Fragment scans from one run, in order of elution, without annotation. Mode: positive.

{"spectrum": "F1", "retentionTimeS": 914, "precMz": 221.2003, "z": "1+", "peakList": {"109.0162": 6, "111.1443": 7, "123.1163": 3, "125.1128": 8, "134.9961": 3, "136.0244": 4, "150.0427": 7, "151.1305": 3, "161.0751": 22, "163.1602": 20, "164.1116": 4, "165.0414": 9, "175.0990": 17, "177.1508": 5, "179.1333": 8, "193.2238": 14, "203.1802": 100, "204.1209": 5}}

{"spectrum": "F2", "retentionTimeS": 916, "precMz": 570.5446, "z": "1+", "peakList": {"120.9821": 3, "123.0103": 5, "134.9749": 9, "137.0219": 6, "149.1102": 6, "151.0678": 2, "158.0880": 3, "163.0420": 3, "172.1006": 3, "207.1876": 4, "225.1224": 46, "254.2460": 19, "271.2805": 8, "272.2482": 100, "328.2996": 15, "496.5691": 13, "514.5959": 3, "553.3907": 4}}

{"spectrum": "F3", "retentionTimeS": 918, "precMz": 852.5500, "peakList": {"264.9836": 2, "282.9496": 100, "570.5137": 33, "592.5190": 37, "610.4495": 8, "792.5759": 2}}

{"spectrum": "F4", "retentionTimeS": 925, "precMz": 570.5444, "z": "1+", "peakList": {"121.0074": 4, "123.0169": 5, "135.0251": 8, "137.0403": 5, "149.0656": 7, "151.0900": 4, "153.0675": 3, "158.1368": 4, "163.0246": 4, "172.1647": 3, "207.1514": 5, "225.1609": 44, "254.2806": 21, "272.2987": 100, "328.3383": 14, "496.5648": 13, "514.3126": 11, "553.4500": 6}}

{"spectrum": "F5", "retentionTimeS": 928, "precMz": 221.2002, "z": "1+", "peakList": {"81.0126": 3, "107.0817": 3, "111.0960": 6, "113.1015": 4, "121.1501": 3, "123.1012": 7, "125.1536": 3, "143.0141": 3, "147.0795": 9, "161.1333": 14, "162.0512": 3, "174.2221": 3, "175.1829": 23, "177.1333": 7, "193.1666": 8, "203.1495": 100, "204.0273": 15, "206.1246": 6}}

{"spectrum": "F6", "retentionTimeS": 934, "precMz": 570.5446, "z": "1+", "peakList": {"121.0510": 4, "123.0672": 5, "135.0052": 10, "137.0451": 5, "149.0782": 6, "151.0889": 4, "153.0928": 3, "158.1598": 4, "207.1813": 4, "225.1898": 43, "254.3098": 18, "272.3216": 100, "328.3427": 15, "458.2493": 3, "496.5886": 12, "513.2795": 5, "514.3190": 27, "553.4980": 3}}

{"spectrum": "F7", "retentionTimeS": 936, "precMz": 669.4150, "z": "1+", "peakList": {"367.2603": 7, "428.7509": 8, "455.3886": 9, "469.4954": 9, "477.4743": 9, "479.2924": 7, "511.4473": 8, "539.3286": 8, "569.3728": 7, "581.5428": 8, "609.4815": 24, "611.5316": 100, "633.4466": 8, "634.6379": 10, "637.6086": 9, "651.4781": 62, "652.5939": 9, "660.8612": 14}}

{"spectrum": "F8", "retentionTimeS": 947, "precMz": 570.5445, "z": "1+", "peakList": {"121.0248": 4, "123.0562": 5, "134.9853": 9, "137.0180": 4, "149.0331": 5, "151.0155": 4, "153.0696": 4, "158.1284": 4, "225.1554": 48, "254.2428": 17, "271.2351": 11, "272.2381": 100, "328.3149": 13, "371.2673": 5, "496.5837": 13, "514.5146": 5, "552.3732": 5, "553.4002": 20}}

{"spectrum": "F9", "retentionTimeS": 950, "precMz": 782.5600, "peakList": {"183.9562": 100, "184.9341": 28, "185.9590": 10, "697.5464": 37, "723.5319": 2}}

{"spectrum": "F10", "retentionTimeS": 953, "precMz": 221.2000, "peakList": {"107.0488": 3, "109.0761": 11, "113.1004": 3, "123.0870": 9, "124.9641": 4, "133.0276": 4, "147.0998": 5, "149.1759": 3, "157.1188": 3, "161.1095": 37, "162.0577": 3, "163.1418": 18, "165.1200": 7, "175.0825": 50, "179.1496": 23, "193.1312": 12, "203.0767": 100, "204.2019": 9}}

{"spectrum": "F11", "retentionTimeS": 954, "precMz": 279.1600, "peakList": {"109.0738": 2, "123.0277": 3, "149.0141": 27, "165.0464": 2, "166.9370": 12, "177.1455": 2, "204.9537": 100, "219.0309": 11, "221.1536": 10, "223.1927": 3, "233.1348": 3, "235.2298": 2, "243.2615": 5, "251.2743": 3, "261.1718": 38}}

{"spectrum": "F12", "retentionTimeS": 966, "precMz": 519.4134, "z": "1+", "peakList": {"237.2163": 3, "255.1349": 3, "262.3084": 18, "263.2793": 24, "281.2978": 4, "370.3683": 2, "387.2908": 3, "403.2963": 2, "459.4904": 3, "461.3766": 8, "473.4231": 2, "483.5571": 3, "484.7523": 2, "489.5883": 9, "500.5687": 12, "501.5325": 100, "502.3685": 4, "510.2126": 3}}

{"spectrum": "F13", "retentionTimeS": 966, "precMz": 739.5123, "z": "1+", "peakList": {"162.9553": 100, "184.0728": 23, "185.0765": 3, "444.2173": 11, "500.4801": 4, "518.4897": 4, "556.4469": 11, "680.4387": 50, "739.5104": 6}}

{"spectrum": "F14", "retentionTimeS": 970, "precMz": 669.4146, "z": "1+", "peakList": {"172.7988": 3, "184.0735": 5, "236.9966": 3, "283.2638": 4, "320.9944": 3, "355.8930": 3, "372.1182": 3, "397.9694": 3, "499.2375": 100, "500.2417": 37, "555.3007": 87, "556.3045": 29, "565.3765": 3, "598.4301": 3, "611.3621": 17, "612.3646": 11}}

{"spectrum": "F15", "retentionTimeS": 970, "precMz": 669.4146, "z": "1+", "peakList": {"483.3734": 2, "555.3943": 5, "609.3854": 4, "611.3152": 100, "612.2702": 7, "633.4283": 2, "651.4513": 5, "652.4228": 4}}

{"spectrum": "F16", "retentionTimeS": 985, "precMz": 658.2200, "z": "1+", "peakList": {"163.0600": 7, "237.0788": 100, "238.0794": 31, "239.0754": 43, "311.0970": 5, "312.0980": 2, "313.0944": 4}}

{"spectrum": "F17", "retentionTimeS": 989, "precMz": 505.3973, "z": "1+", "peakList": {"371.0254": 6, "401.3169": 8, "405.3152": 7, "417.3012": 13, "428.3258": 7, "429.3696": 6, "431.3223": 13, "445.3399": 15, "447.3420": 21, "459.4162": 6, "469.3465": 10, "470.5379": 7, "473.4841": 8, "475.2013": 5, "484.8124": 6, "487.4087": 100, "488.3734": 47, "496.9455": 88}}

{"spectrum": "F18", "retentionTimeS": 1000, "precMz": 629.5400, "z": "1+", "peakList": {"203.1305": 4, "204.1591": 3, "269.2249": 5, "270.3100": 7, "271.2213": 3, "287.2260": 2, "341.3318": 58, "342.3131": 100, "343.3102": 56, "344.2969": 3, "396.3233": 3}}

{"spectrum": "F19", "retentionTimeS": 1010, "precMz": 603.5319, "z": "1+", "peakList": {"132.9995": 9, "135.0218": 8, "137.0159": 10, "149.0448": 15, "161.0562": 11, "163.0632": 16, "175.0507": 14, "177.0883": 11, "189.0899": 8, "245.1800": 24, "249.1620": 18, "263.1642": 87, "267.1963": 45, "301.2356": 11, "319.2402": 100, "341.2868": 11, "529.5848": 31, "547.4861": 11}}

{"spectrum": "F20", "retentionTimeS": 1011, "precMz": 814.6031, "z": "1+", "peakList": {"95.0853": 2, "109.1010": 3, "119.0850": 3, "146.9813": 39, "184.0729": 25, "341.3029": 8, "342.3073": 12, "343.3103": 3, "504.2392": 2, "513.2342": 3, "609.4863": 18, "627.5298": 2, "629.5394": 16, "631.4675": 100, "755.4606": 11}}

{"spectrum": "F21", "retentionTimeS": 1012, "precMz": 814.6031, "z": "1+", "peakList": {"627.5565": 13, "628.5857": 17, "629.5323": 100, "631.4634": 5, "755.4431": 33}}

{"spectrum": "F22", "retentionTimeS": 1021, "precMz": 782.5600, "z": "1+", "peakList": {"124.9996": 4, "184.0730": 100, "185.0764": 24, "186.0772": 10}}

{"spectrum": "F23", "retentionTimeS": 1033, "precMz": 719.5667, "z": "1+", "peakList": {"184.0096": 100, "184.8378": 2, "595.5013": 22, "701.6127": 17}}

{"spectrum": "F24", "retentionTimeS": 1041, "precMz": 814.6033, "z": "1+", "peakList": {"502.3685": 4, "627.5360": 11, "628.5639": 18, "629.5291": 100, "673.4982": 33, "674.5261": 4, "755.3509": 4, "756.6407": 3, "796.6259": 2}}

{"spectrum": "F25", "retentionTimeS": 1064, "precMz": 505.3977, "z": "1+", "peakList": {"164.9546": 6, "299.2203": 8, "307.0527": 9, "338.8444": 5, "403.4573": 8, "411.0986": 5, "417.3022": 13, "427.4552": 5, "428.4605": 9, "443.3862": 9, "445.3348": 20, "447.2330": 17, "469.3210": 20, "470.3951": 8, "487.4658": 76, "488.4488": 41, "496.8174": 100, "497.4800": 28}}

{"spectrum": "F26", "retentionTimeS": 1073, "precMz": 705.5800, "peakList": {"124.9996": 2, "184.0729": 100, "185.0764": 27, "186.0772": 11}}

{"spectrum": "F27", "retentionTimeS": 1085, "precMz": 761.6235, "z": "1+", "peakList": {"183.9584": 73, "462.7446": 19, "478.3841": 16, "523.3201": 13, "578.3998": 20, "599.5460": 12, "621.0823": 15, "621.7308": 46, "634.1125": 57, "637.5303": 11, "701.5404": 85, "702.5363": 100, "703.5721": 61, "719.4228": 46, "731.2283": 13, "732.7665": 30, "743.6287": 77, "744.5564": 22}}

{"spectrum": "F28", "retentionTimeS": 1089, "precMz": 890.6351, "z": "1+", "peakList": {"282.9905": 5, "611.6052": 5, "630.1591": 6, "634.3821": 3, "707.4808": 3, "754.5546": 30, "755.6335": 4, "760.6284": 3, "770.5542": 6, "805.5541": 30, "806.6832": 6, "830.5288": 11, "831.4901": 12, "832.5751": 100, "833.5839": 8, "849.2585": 4, "872.5657": 14, "890.6402": 15}}

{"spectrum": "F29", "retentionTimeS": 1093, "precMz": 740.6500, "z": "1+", "peakList": {"184.0267": 100, "184.9921": 20, "185.9901": 3, "599.5602": 3, "710.7590": 2, "721.7070": 12, "722.7073": 4}}

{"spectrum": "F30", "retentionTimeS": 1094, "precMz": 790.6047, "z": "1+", "peakList": {"184.0493": 100, "524.5048": 7, "526.4067": 3, "591.4611": 2, "605.6868": 8, "610.7769": 8, "628.6584": 3, "649.6079": 54, "661.8887": 3, "731.6699": 5, "732.5950": 21, "772.7776": 4, "773.7288": 6}}

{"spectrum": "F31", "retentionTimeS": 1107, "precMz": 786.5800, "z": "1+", "peakList": {"124.9995": 5, "184.0729": 100, "185.0764": 44, "186.0772": 44, "187.0807": 10, "645.4840": 4}}

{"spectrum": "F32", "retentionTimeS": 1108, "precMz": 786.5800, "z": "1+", "peakList": {"184.0015": 100, "185.0048": 45, "185.9890": 44, "186.9624": 11, "187.9960": 3, "645.5110": 20, "663.6273": 2, "743.4820": 28}}

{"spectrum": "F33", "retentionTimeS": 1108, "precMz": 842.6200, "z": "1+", "peakList": {"146.9815": 22, "184.0726": 100, "282.0414": 6, "427.2351": 6, "440.1827": 4, "478.3260": 16, "517.9274": 4, "526.3265": 14, "565.2218": 7, "599.5020": 16, "621.4826": 46, "622.4769": 5, "624.2952": 13, "657.5712": 6, "659.4996": 11, "745.4717": 8, "761.4423": 9, "820.5085": 17}}

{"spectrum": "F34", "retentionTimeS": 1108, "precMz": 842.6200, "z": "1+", "peakList": {"184.0640": 6, "655.6800": 4, "656.7100": 8, "657.6917": 46, "659.6901": 5, "783.5880": 34, "784.6948": 53, "804.6406": 100, "805.6934": 28, "810.8177": 2, "824.6485": 3}}

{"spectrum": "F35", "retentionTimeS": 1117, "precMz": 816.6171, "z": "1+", "peakList": {"184.0559": 4, "631.7042": 20, "675.6043": 20, "758.6517": 100}}

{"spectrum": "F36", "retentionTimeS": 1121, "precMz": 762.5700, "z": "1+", "peakList": {"124.9994": 4, "184.0727": 100, "185.0763": 38, "186.0771": 35, "187.0806": 6}}

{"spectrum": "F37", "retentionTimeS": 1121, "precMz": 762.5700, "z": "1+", "peakList": {"184.0242": 100, "185.0155": 46, "186.0143": 38, "186.9988": 6}}

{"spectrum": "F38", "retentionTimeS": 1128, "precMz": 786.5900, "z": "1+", "peakList": {"184.0367": 100, "185.0160": 25, "186.0183": 11}}

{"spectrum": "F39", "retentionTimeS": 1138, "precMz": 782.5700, "peakList": {"184.0055": 100, "598.5553": 4, "599.5554": 6, "602.6597": 3, "721.8466": 3, "722.5885": 26, "723.5579": 34}}

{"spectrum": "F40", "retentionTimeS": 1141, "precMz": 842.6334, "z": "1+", "peakList": {"93.0599": 3, "109.1008": 5, "112.8941": 3, "120.9882": 3, "124.9990": 3, "146.9813": 42, "163.8073": 3, "184.0729": 89, "213.9751": 3, "257.1541": 3, "272.7393": 3, "380.1554": 3, "537.3282": 3, "579.1511": 4, "591.2563": 3, "637.5153": 20, "659.4983": 100, "783.4977": 8}}

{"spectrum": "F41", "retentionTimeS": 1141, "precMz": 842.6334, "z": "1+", "peakList": {"184.0112": 2, "657.7261": 16, "659.6678": 14, "783.5807": 100, "784.6606": 47}}

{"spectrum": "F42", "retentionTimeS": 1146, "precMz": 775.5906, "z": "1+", "peakList": {"146.9815": 100, "184.0731": 2, "225.2210": 2, "272.2960": 3, "427.2209": 2, "474.2962": 6, "570.5463": 50, "571.5492": 9, "592.5276": 71, "593.5315": 12, "716.5200": 21, "717.5251": 4, "775.5936": 8}}

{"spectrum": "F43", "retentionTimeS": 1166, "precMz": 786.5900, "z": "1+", "peakList": {"183.9685": 100, "184.9539": 27, "185.9542": 10, "743.4616": 7}}

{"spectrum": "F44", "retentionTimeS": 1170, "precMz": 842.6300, "peakList": {"184.0652": 17, "458.3133": 16, "482.2955": 6, "502.5300": 3, "504.4514": 5, "657.5801": 100, "659.5806": 4, "700.7697": 5, "701.6252": 15, "782.8365": 13, "783.5720": 82, "784.6229": 51, "790.7350": 4, "812.5927": 5, "815.8979": 4, "824.7205": 17, "825.6555": 3, "833.9160": 5}}

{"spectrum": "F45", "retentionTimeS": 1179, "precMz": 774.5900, "peakList": {"184.0315": 100, "184.9822": 29, "186.0007": 10, "385.2488": 7, "390.2758": 19, "715.5396": 2, "745.0566": 3, "756.5867": 5}}

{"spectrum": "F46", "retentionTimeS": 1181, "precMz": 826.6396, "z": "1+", "peakList": {"184.1517": 34, "186.1917": 6, "462.5561": 11, "538.3308": 6, "627.5003": 9, "629.7463": 6, "641.7281": 17, "643.5845": 10, "766.7717": 19, "767.7023": 57, "768.6577": 100, "783.7150": 6, "790.9268": 6, "796.6201": 6, "807.7163": 5, "808.7975": 13, "809.6123": 9, "810.8162": 7}}

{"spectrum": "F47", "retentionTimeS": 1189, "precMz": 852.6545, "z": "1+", "peakList": {"184.0154": 19, "464.4387": 12, "478.3892": 7, "551.4661": 7, "627.6599": 29, "669.5543": 10, "711.6487": 13, "714.7241": 5, "735.6684": 8, "790.6227": 6, "792.5364": 33, "793.5254": 100, "794.6707": 55, "817.5897": 7, "832.6497": 4, "833.6531": 8, "834.5516": 17, "835.5852": 10}}

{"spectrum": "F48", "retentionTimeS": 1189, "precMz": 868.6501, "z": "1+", "peakList": {"143.0573": 6, "153.0756": 6, "184.0728": 100, "198.0887": 10, "298.0894": 5, "308.8951": 6, "355.0337": 5, "371.6529": 6, "383.8307": 5, "384.2431": 6, "446.9938": 6, "464.3485": 7, "475.1230": 6, "498.4082": 6, "681.1661": 5, "774.8865": 7}}

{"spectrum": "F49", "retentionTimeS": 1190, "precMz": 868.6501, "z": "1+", "peakList": {"490.4044": 3, "628.6553": 3, "683.7131": 5, "808.5611": 2, "809.6818": 10, "810.6428": 100, "868.6577": 26}}

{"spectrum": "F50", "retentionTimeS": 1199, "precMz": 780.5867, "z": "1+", "peakList": {"184.0548": 100, "184.8911": 2, "494.4974": 3, "526.3781": 12, "639.5790": 14, "651.8992": 3, "721.5842": 6}}

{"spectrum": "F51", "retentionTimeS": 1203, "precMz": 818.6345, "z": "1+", "peakList": {"184.0013": 14, "677.6201": 3, "690.0031": 4, "690.6218": 2, "758.9892": 5, "759.6370": 20, "760.6392": 100, "801.6685": 3}}

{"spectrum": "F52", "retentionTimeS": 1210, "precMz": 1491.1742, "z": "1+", "peakList": {"713.6801": 2, "731.6733": 56, "732.6694": 20, "745.7078": 3, "760.6771": 81, "761.6436": 30, "774.6921": 9, "775.7078": 3, "943.7285": 100, "944.6646": 44}}

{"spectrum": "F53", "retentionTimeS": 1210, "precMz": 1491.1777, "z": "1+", "peakList": {"713.6930": 2, "731.6398": 57, "745.6896": 3, "760.6456": 83, "774.6567": 9, "943.0869": 8, "943.7131": 100}}

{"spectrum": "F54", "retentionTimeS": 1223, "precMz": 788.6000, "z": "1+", "peakList": {"184.0248": 100, "185.0205": 26, "186.0375": 11}}

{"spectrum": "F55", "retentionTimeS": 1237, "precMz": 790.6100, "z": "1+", "peakList": {"124.9995": 4, "184.0730": 100, "185.0766": 43, "186.0773": 43, "187.0809": 9}}

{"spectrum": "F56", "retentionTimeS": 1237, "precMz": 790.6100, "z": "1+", "peakList": {"184.0510": 100, "185.0405": 47, "186.0396": 45, "187.0067": 11, "188.0709": 2}}

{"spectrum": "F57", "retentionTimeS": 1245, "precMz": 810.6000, "peakList": {"184.0361": 96, "184.9250": 6, "625.6188": 3, "626.6159": 18, "627.6018": 16, "749.6180": 9, "750.6111": 100, "751.5985": 95, "792.7642": 5}}

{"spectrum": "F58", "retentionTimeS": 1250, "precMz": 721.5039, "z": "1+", "peakList": {"184.0357": 100, "185.0125": 14, "186.1233": 6, "280.3205": 18, "479.4723": 3, "574.6010": 3, "580.7030": 5, "596.6823": 5, "597.6469": 11, "661.7025": 3, "663.5410": 13, "703.6537": 4, "705.6384": 7}}

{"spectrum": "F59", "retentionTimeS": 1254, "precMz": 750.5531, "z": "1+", "peakList": {"184.0351": 100, "185.0014": 22, "186.0286": 5, "361.3275": 5, "364.2557": 17, "387.3304": 5, "390.2897": 21, "392.3109": 6, "609.6578": 4, "625.5939": 41, "626.5776": 38, "651.6252": 5, "663.5484": 7, "706.5209": 4, "707.5925": 5, "732.6085": 6}}

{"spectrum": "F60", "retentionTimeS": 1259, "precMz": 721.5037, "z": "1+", "peakList": {"124.9993": 3, "184.0728": 100, "185.0764": 33, "186.0774": 16}}

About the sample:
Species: Homo sapiens
Instrument: LTQ Velos ETD
Method: LC-MS/MS lipidomics, positive mode
Material: blood plasma
Clinical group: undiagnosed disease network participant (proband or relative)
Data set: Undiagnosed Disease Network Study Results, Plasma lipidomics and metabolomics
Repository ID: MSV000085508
